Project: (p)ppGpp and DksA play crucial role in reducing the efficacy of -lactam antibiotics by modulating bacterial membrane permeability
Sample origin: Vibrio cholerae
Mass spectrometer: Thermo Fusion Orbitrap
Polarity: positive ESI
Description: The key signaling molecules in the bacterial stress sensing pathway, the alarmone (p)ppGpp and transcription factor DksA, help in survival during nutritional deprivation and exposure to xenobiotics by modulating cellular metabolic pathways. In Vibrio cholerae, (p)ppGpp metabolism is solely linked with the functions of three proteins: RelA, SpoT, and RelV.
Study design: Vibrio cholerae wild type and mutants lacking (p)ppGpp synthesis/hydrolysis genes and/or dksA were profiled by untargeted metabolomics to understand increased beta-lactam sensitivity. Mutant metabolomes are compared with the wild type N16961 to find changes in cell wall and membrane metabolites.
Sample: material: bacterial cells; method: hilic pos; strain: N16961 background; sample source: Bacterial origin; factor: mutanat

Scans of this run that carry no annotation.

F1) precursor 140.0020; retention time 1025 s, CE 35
#mass|rel. int.
51.9547|25
69.0338|100
94.0858|22
116.9864|31

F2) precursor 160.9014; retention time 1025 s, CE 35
#mass|rel. int.
55.2708|91
65.7051|81
68.3232|86
72.9937|95
78.3553|100
92.4365|90
109.7895|94
156.2469|88

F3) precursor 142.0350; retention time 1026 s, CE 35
#mass|rel. int.
52.4917|89
53.1688|91
62.3178|89
74.1828|90
85.2075|97
87.9217|91
98.3998|100
103.0299|88
108.6247|97
115.3781|100

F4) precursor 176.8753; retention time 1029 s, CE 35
#mass|rel. int.
79.0361|26
98.9756|33
135.1402|19
147.0846|23
176.8761|100

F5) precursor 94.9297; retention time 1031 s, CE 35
#mass|rel. int.
54.7427|79
61.7988|71
62.6776|72
79.6592|90
82.1520|95
83.0128|90
87.0360|100
87.2008|74

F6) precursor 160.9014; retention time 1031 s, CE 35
#mass|rel. int.
53.9606|60
86.0566|59
121.1237|56
160.9019|100

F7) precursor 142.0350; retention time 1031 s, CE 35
#mass|rel. int.
50.7244|80
59.1515|94
65.5060|100
68.5782|88
70.2963|98
78.0534|80
97.4780|79
112.4101|89
128.3602|85
131.1032|83
136.3507|82
137.7190|92

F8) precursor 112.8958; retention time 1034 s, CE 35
#mass|rel. int.
62.8275|48
80.3607|55
90.8559|52
91.0775|55
100.6057|56
112.8959|100

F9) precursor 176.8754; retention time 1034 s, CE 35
#mass|rel. int.
52.5078|44
56.5777|49
59.4828|41
71.5116|41
77.5572|39
78.2318|40
83.3824|40
91.2732|38
93.7741|41
115.5292|43
123.0611|45
170.0674|48
176.8762|100

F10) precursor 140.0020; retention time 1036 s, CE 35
#mass|rel. int.
55.7015|21
57.4336|22
69.0339|100

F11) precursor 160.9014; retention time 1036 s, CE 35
#mass|rel. int.
81.0110|59
89.9700|47
95.0861|49
160.9017|100

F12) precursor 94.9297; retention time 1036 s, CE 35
#mass|rel. int.
54.2439|96
60.0689|90
71.7449|100
92.4121|94
